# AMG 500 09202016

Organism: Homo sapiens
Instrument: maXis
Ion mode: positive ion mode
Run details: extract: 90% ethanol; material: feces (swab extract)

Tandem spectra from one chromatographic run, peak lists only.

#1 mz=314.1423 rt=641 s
Large (>15%): m/z 84.958 / 116.964 / 157.019 / 192.908 / 248.894 / 256.939 / 266.909 / 291.127 / 309.132
Small (<15%): m/z 113.964 / 135.118 / 149.054 / 151.987 / 155.003 / 162.970 / 173.030 / 177.014 / 188.007 / 194.983 / 210.918 / 238.924 / 240.905 / 244.072 / 272.099 / 278.906 / 285.928 / 292.877 / 308.070

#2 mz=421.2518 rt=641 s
Large (>15%): m/z 164.998 / 242.991 / 331.227 / 335.158 / 337.184 / 339.853 / 351.188 / 355.197 / 357.208 / 358.209 / 373.209 / 375.217 / 382.825 / 388.082 / 393.222 / 394.231
Small (<15%): m/z 97.099 / 152.960 / 219.106 / 289.101 / 322.154 / 325.709 / 338.180 / 353.201 / 354.176 / 376.221 / 377.201 / 396.787

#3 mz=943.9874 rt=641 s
Large (>15%): m/z 943.985
Small (<15%): m/z 95.059 / 113.131 / 138.989 / 155.090 / 190.873 / 237.042 / 313.001 / 328.668 / 329.179 / 341.904 / 353.178 / 361.857 / 365.784 / 370.197 / 438.054 / 528.655 / 557.745 / 616.640 / 627.652 / 657.465 / 702.563 / 729.478 / 757.034 / 795.318 / 810.690 / 879.888 / 907.708

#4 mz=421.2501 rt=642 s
Large (>15%): m/z 153.000 / 163.028 / 227.051 / 251.079 / 324.140 / 336.174 / 337.185 / 338.197 / 350.281 / 353.169 / 355.190 / 357.209 / 366.343 / 375.218 / 376.225 / 381.803 / 391.740 / 395.225 / 398.230
Small (<15%): m/z 115.959 / 151.996 / 227.190 / 236.890 / 243.080 / 258.090 / 271.219 / 288.849 / 378.221

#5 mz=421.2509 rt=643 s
Large (>15%): m/z 148.989 / 167.039 / 179.052 / 188.987 / 193.062 / 226.792 / 316.321 / 333.149 / 335.167 / 336.167 / 337.186 / 339.202 / 342.100 / 353.171 / 355.190 / 357.208 / 375.221 / 376.225 / 376.328 / 379.250 / 393.225 / 394.246 / 398.235
Small (<15%): m/z 155.987 / 229.907 / 271.101 / 332.111 / 375.464

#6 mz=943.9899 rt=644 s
Large (>15%): m/z 280.885 / 658.319 / 727.494 / 776.963 / 786.695 / 829.618 / 891.653 / 901.074 / 928.114 / 943.998
Small (<15%): m/z 182.005 / 246.849 / 264.874 / 341.916 / 421.735 / 479.291 / 487.134 / 513.761 / 532.525 / 604.563 / 699.094 / 791.346 / 822.838 / 830.009 / 836.157 / 860.132 / 916.770 / 920.990

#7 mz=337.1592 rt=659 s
Large (>15%): m/z 119.082 / 138.983 / 144.994 / 146.002 / 151.998 / 172.989 / 181.053 / 183.032 / 195.124 / 223.031 / 224.046 / 231.035 / 248.854 / 249.092 / 269.083 / 270.091 / 271.094 / 272.124 / 273.068 / 279.209 / 289.133 / 291.128 / 292.124 / 309.136 / 314.141 / 315.145 / 332.159 / 335.165

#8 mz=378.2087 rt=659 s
Large (>15%): m/z 335.165 / 355.193 / 356.194
Small (<15%): m/z 139.010 / 140.997 / 142.938 / 153.037 / 166.989 / 193.026 / 195.039 / 205.020 / 205.062 / 215.036 / 228.056 / 253.048 / 257.082 / 273.121 / 314.141 / 330.988 / 336.162 / 336.187 / 337.181 / 338.139 / 338.198 / 339.176 / 352.881 / 353.182 / 375.226

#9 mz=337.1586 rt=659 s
Large (>15%): m/z 165.036 / 171.141 / 269.088 / 271.099 / 272.103 / 273.113 / 291.126 / 296.131 / 309.137 / 311.129 / 314.144 / 332.152 / 335.169 / 337.154
Small (<15%): m/z 89.062 / 132.995 / 134.971 / 138.986 / 149.004 / 157.019 / 167.011 / 179.032 / 182.010 / 191.026 / 205.065 / 287.148 / 292.129 / 296.968

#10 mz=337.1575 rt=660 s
Large (>15%): m/z 165.039 / 203.018 / 269.082 / 291.125 / 309.137 / 314.143 / 335.167
Small (<15%): m/z 90.947 / 133.959 / 146.974 / 164.999 / 175.002 / 181.002 / 181.070 / 184.006 / 201.019 / 221.054 / 231.041 / 251.077 / 255.102 / 271.099 / 273.110 / 286.877 / 292.121 / 307.135 / 310.136 / 311.135 / 315.138

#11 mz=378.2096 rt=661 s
Large (>15%): m/z 314.143 / 335.168 / 336.166 / 353.176 / 355.193 / 356.196
Small (<15%): m/z 129.968 / 130.979 / 152.998 / 165.000 / 170.024 / 180.021 / 187.003 / 206.053 / 228.036 / 260.922 / 283.114 / 286.126 / 291.128 / 331.178 / 331.216 / 333.152 / 337.145 / 337.184 / 338.174 / 351.173 / 357.198 / 375.217

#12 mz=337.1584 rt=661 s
Large (>15%): m/z 160.986 / 271.094 / 291.123 / 292.118 / 309.141 / 314.141 / 332.148 / 335.169
Small (<15%): m/z 112.969 / 116.969 / 131.986 / 133.991 / 140.998 / 155.017 / 165.041 / 177.017 / 188.845 / 216.048 / 219.054 / 269.087 / 270.079 / 280.847 / 289.132 / 313.154 / 314.868 / 315.144 / 317.216 / 333.139

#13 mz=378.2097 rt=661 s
Large (>15%): m/z 179.053 / 333.170 / 335.164 / 337.176 / 353.186 / 355.190 / 356.199
Small (<15%): m/z 138.984 / 143.013 / 144.994 / 155.016 / 173.992 / 185.025 / 189.011 / 215.012 / 219.035 / 237.063 / 241.053 / 255.066 / 271.102 / 282.092 / 309.838 / 312.851 / 314.146 / 315.142 / 317.129 / 331.137 / 354.193

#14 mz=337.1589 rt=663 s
Large (>15%): m/z 271.099 / 291.125 / 309.139 / 310.139 / 314.139 / 335.166
Small (<15%): m/z 130.997 / 146.993 / 153.037 / 179.051 / 180.985 / 190.965 / 198.184 / 229.037 / 236.804 / 243.073 / 243.857 / 247.247 / 248.846 / 269.094 / 289.129 / 293.123 / 294.121 / 296.133 / 312.153 / 326.811 / 332.148 / 333.166

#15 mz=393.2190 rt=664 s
Large (>15%): m/z 98.072 / 118.944 / 149.020 / 155.016 / 165.001 / 201.922 / 209.099 / 211.009 / 227.205 / 231.081 / 235.007 / 266.003 / 269.093 / 294.190 / 325.144 / 325.171 / 326.154 / 327.162 / 328.163 / 329.170 / 345.198 / 347.185 / 348.191 / 349.304 / 353.202 / 364.176 / 365.202 / 370.200

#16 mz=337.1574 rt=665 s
Large (>15%): m/z 140.998 / 165.035 / 199.007 / 201.024 / 203.058 / 204.015 / 217.034 / 253.064 / 283.921 / 289.110 / 291.123 / 305.907 / 307.148 / 309.139 / 314.142 / 315.141 / 332.144 / 335.165
Small (<15%): m/z 84.959 / 141.968 / 143.002 / 150.978 / 179.043 / 207.085 / 238.979 / 249.079 / 251.088 / 311.116

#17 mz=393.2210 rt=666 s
Large (>15%): m/z 151.018 / 165.040 / 199.001 / 201.034 / 265.235 / 296.133 / 327.169 / 329.180 / 347.186 / 348.189 / 354.184 / 365.193 / 370.209 / 373.142 / 382.850
Small (<15%): m/z 90.945 / 116.974 / 226.896 / 244.827 / 257.097 / 272.047 / 311.167 / 329.846 / 345.203 / 365.941 / 375.253 / 386.813 / 393.221

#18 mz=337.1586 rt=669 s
Large (>15%): m/z 172.989 / 195.063 / 225.043 / 285.130 / 291.126 / 295.878 / 309.142 / 310.143 / 314.144 / 315.139 / 332.162 / 335.160
Small (<15%): m/z 83.082 / 90.946 / 112.966 / 161.006 / 190.996 / 241.049 / 242.843 / 257.014 / 269.079 / 270.084 / 282.086 / 283.100 / 290.882 / 292.128 / 313.207 / 321.205

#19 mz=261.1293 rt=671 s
Large (>15%): m/z 222.073 / 261.131
Small (<15%): m/z 118.940 / 125.085 / 140.892 / 154.978 / 184.174 / 190.980 / 203.883 / 204.945 / 227.022 / 236.931 / 237.941 / 242.899 / 256.967

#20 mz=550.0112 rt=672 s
Large (>15%): m/z 108.954 / 113.961 / 115.961 / 131.979 / 133.969 / 151.979 / 153.984 / 199.065 / 227.924 / 245.937 / 247.931 / 257.942 / 266.007 / 309.144 / 377.742 / 412.059 / 434.951 / 451.954 / 471.489 / 473.813 / 474.692 / 484.410 / 500.604 / 507.373 / 526.992 / 527.494
Small (<15%): m/z 183.180 / 248.997

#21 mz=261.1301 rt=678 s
Large (>15%): m/z 261.130
Small (<15%): m/z 85.104 / 95.086 / 107.086 / 127.980 / 131.972 / 178.023 / 195.020 / 199.964 / 217.981 / 218.007 / 220.956 / 229.144 / 238.010 / 243.117 / 245.918 / 259.114

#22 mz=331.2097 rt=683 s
Large (>15%): m/z 331.212
Small (<15%): m/z 83.085 / 99.044 / 111.116 / 121.103 / 136.059 / 147.080 / 165.969 / 185.043 / 202.112 / 204.885 / 207.061 / 207.116 / 208.880 / 217.864 / 225.042 / 242.994 / 249.000 / 263.003 / 264.847 / 274.965 / 282.898 / 306.899 / 307.842 / 314.138 / 315.110 / 317.905 / 327.056

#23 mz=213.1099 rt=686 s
Large (>15%): m/z 149.942 / 213.110
Small (<15%): m/z 83.049 / 161.904 / 188.921 / 195.137 / 203.879 / 204.052

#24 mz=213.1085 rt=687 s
Large (>15%): m/z 165.979 / 172.952 / 178.998 / 195.100 / 195.126 / 213.108
Small (<15%): m/z 81.070 / 97.098 / 109.078 / 128.064 / 135.064 / 144.995 / 147.968 / 155.971 / 188.992 / 191.022 / 193.983 / 208.837

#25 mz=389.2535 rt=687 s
Large (>15%): m/z 105.032 / 123.079 / 129.055 / 137.101 / 145.022 / 147.066 / 167.042 / 167.971 / 174.004 / 189.073 / 196.043 / 212.999 / 224.063 / 251.084 / 256.055 / 264.060 / 283.265 / 284.263 / 296.912 / 303.870 / 305.117 / 343.867 / 347.190 / 348.801 / 362.176 / 365.080 / 367.844 / 387.233

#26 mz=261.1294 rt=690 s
Large (>15%): m/z 161.083 / 200.206 / 261.132
Small (<15%): m/z 209.070 / 215.076 / 218.988 / 229.114

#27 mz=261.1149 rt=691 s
Large (>15%): m/z 122.955 / 151.977 / 155.977 / 159.080 / 166.976 / 176.846 / 198.187 / 200.144 / 209.895

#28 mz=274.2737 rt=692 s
Large (>15%): m/z 274.276
Small (<15%): m/z 83.085 / 123.122 / 124.086 / 202.113 / 204.956 / 218.860 / 230.245 / 244.009 / 256.259 / 257.107 / 258.170

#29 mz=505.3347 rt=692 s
Large (>15%): m/z 505.337
Small (<15%): m/z 106.869 / 109.064 / 109.098 / 131.970 / 147.007 / 156.078 / 176.987 / 198.976 / 206.035 / 222.091 / 247.248 / 291.056 / 321.959 / 332.974 / 344.120 / 379.180 / 407.749 / 418.166 / 442.313 / 447.908 / 448.303 / 462.479 / 463.334 / 489.338 / 503.335

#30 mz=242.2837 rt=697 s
Large (>15%): m/z 85.101 / 242.285
Small (<15%): m/z 81.071 / 89.057 / 97.098 / 112.953 / 132.965 / 159.983 / 179.182 / 180.920 / 203.869 / 217.884 / 240.131

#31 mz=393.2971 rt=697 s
Large (>15%): m/z 149.023 / 184.957 / 374.714 / 393.294
Small (<15%): m/z 85.099 / 135.116 / 155.069 / 167.037 / 175.073 / 176.106 / 217.118 / 227.197 / 228.210 / 241.046 / 270.946 / 280.163 / 281.206 / 291.805 / 304.018 / 310.169 / 343.359 / 355.301 / 371.252 / 391.196 / 391.325

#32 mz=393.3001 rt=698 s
Large (>15%): m/z 95.977 / 143.088 / 149.022 / 199.170 / 200.149 / 251.048 / 302.053 / 391.270 / 393.302
Small (<15%): m/z 109.099 / 113.135 / 121.032 / 161.945 / 226.076 / 226.863 / 235.036 / 240.088 / 308.859 / 333.247 / 349.110 / 351.080 / 352.083 / 373.271 / 386.927 / 391.195

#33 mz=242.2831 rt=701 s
Large (>15%): m/z 242.286
Small (<15%): m/z 109.100 / 200.056 / 226.038

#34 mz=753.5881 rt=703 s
Large (>15%): m/z 753.584
Small (<15%): m/z 98.981 / 125.093 / 131.088 / 149.136 / 156.996 / 161.128 / 200.150 / 211.112 / 227.204 / 228.207 / 255.232 / 276.265 / 282.175 / 283.083 / 284.276 / 285.278 / 336.322 / 366.147 / 467.306 / 470.336 / 527.382 / 581.847 / 604.431 / 653.954 / 658.365 / 696.312 / 751.388

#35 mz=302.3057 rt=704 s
Large (>15%): m/z 284.302 / 302.307
Small (<15%): m/z 97.103 / 131.086 / 143.904 / 150.136 / 161.131 / 162.904 / 163.131 / 183.923 / 186.039 / 241.232 / 245.221 / 255.267 / 283.285 / 286.178 / 300.232 / 300.272

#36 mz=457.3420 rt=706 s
Large (>15%): m/z 457.344
Small (<15%): m/z 98.983 / 127.094 / 139.079 / 155.010 / 233.124 / 248.167 / 248.978 / 270.904 / 289.161 / 296.953 / 313.269 / 348.031 / 375.719 / 391.725 / 416.757 / 446.253 / 455.209 / 455.267

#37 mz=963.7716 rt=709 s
Large (>15%): m/z 283.264 / 284.266 / 311.295 / 312.298
Small (<15%): m/z 313.305

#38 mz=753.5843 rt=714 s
Large (>15%): m/z 753.586
Small (<15%): m/z 227.199 / 228.202 / 255.233 / 256.233 / 284.264 / 311.296 / 312.296 / 749.634 / 750.617 / 751.429 / 751.646

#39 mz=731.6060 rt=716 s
Large (>15%): m/z 227.200 / 255.234 / 283.263 / 311.296 / 312.300
Small (<15%): m/z 98.983 / 145.995 / 155.120 / 184.071 / 221.135 / 228.209 / 232.151 / 255.153 / 255.276 / 256.235 / 257.241 / 267.181 / 268.166 / 283.221 / 284.272 / 306.216 / 313.294 / 314.310 / 331.912 / 360.290 / 449.244 / 577.371 / 613.978

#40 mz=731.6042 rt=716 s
Large (>15%): m/z 227.201 / 228.205 / 255.233 / 283.265 / 311.296
Small (<15%): m/z 87.045 / 117.090 / 128.064 / 133.081 / 151.075 / 229.199 / 253.048 / 256.237 / 271.237 / 279.836 / 284.267 / 285.262 / 311.162 / 312.295 / 313.292 / 327.283 / 359.279 / 389.335 / 471.233 / 510.337 / 525.374 / 729.484 / 731.602

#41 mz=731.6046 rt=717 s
Large (>15%): m/z 227.200 / 228.206 / 255.231 / 256.239 / 283.263 / 284.269 / 311.293 / 312.298
Small (<15%): m/z 83.085 / 98.984 / 107.084 / 117.091 / 145.123 / 163.067 / 173.122 / 203.130 / 217.204 / 267.177 / 271.231 / 275.219 / 284.242 / 285.269 / 286.277 / 297.151 / 306.284 / 311.241 / 579.957 / 601.914

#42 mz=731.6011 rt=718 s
Large (>15%): m/z 227.200 / 255.232 / 283.262 / 311.293 / 312.298
Small (<15%): m/z 98.991 / 99.078 / 117.089 / 133.085 / 168.076 / 173.161 / 175.135 / 184.072 / 214.781 / 228.204 / 229.211 / 233.106 / 256.237 / 257.235 / 284.266 / 299.256 / 313.714 / 330.248 / 389.283 / 480.818 / 674.590 / 684.939 / 728.617

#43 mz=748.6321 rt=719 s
Large (>15%): m/z 227.201 / 228.204 / 255.234 / 283.263 / 311.295 / 312.299 / 411.272 / 748.629
Small (<15%): m/z 81.069 / 95.084 / 97.098 / 98.980 / 114.950 / 119.089 / 156.106 / 157.105 / 177.166 / 184.071 / 189.086 / 233.121 / 256.235 / 284.265 / 308.300 / 313.302 / 412.269 / 521.297 / 745.471 / 745.611

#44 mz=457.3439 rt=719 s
Large (>15%): m/z 457.339
Small (<15%): m/z 131.090 / 178.880 / 195.116 / 196.125 / 202.103 / 215.095 / 216.151 / 226.043 / 229.123 / 229.254 / 230.189 / 279.283 / 283.225 / 286.249 / 289.159 / 298.280 / 317.318 / 385.265 / 413.171 / 420.305 / 437.416 / 447.103 / 447.775 / 455.311 / 455.341 / 455.388 / 455.439

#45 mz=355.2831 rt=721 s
Large (>15%): m/z 355.281
Small (<15%): m/z 79.052 / 81.069 / 102.044 / 106.084 / 123.116 / 125.131 / 137.128 / 141.121 / 147.046 / 147.081 / 148.109 / 151.105 / 185.135 / 187.154 / 201.158 / 219.871 / 266.841 / 293.184 / 299.770 / 301.015 / 318.282 / 331.311 / 331.840 / 335.265 / 335.296 / 338.344 / 353.185

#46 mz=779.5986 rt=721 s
Large (>15%): m/z 779.601
Small (<15%): m/z 85.097 / 86.061 / 99.043 / 99.082 / 101.102 / 107.088 / 131.085 / 166.954 / 184.076 / 200.066 / 209.008 / 214.140 / 215.181 / 227.196 / 255.224 / 269.217 / 283.261 / 341.308 / 494.317 / 551.393 / 693.991 / 711.413 / 775.635 / 776.034 / 776.622 / 776.662 / 777.576

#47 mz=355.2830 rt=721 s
Large (>15%): m/z 171.086 / 177.162 / 355.287
Small (<15%): m/z 204.026 / 235.244 / 283.099 / 314.872 / 331.302 / 353.149 / 353.225

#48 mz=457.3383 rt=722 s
Large (>15%): m/z 457.343
Small (<15%): m/z 81.027 / 109.100 / 121.064 / 139.055 / 160.067 / 160.118 / 173.126 / 194.046 / 210.143 / 246.131 / 271.278 / 277.247 / 281.092 / 289.151 / 349.043 / 365.882 / 423.262 / 430.720 / 454.212 / 455.198 / 455.329 / 455.410 / 455.808

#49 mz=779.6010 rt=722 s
Large (>15%): m/z 779.601
Small (<15%): m/z 83.084 / 89.060 / 133.085 / 184.070 / 185.891 / 225.936 / 228.207 / 233.178 / 255.230 / 293.815 / 309.284 / 310.281 / 311.283 / 320.694 / 339.286 / 359.205 / 367.290 / 386.328 / 537.666 / 693.969 / 718.663 / 775.621 / 776.403 / 776.672 / 777.284 / 777.654 / 777.833

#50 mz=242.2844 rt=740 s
Large (>15%): m/z 242.287
Small (<15%): m/z 111.114 / 116.968 / 147.997 / 172.038 / 183.153 / 207.137 / 207.889 / 218.868 / 224.878 / 228.871 / 236.885

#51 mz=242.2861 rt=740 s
Large (>15%): m/z 242.284
Small (<15%): m/z 85.100 / 131.974 / 137.963 / 141.134 / 170.081 / 172.865 / 174.901 / 194.893 / 203.880 / 203.948 / 207.886 / 217.880 / 225.086 / 228.853 / 231.895 / 232.891 / 236.863
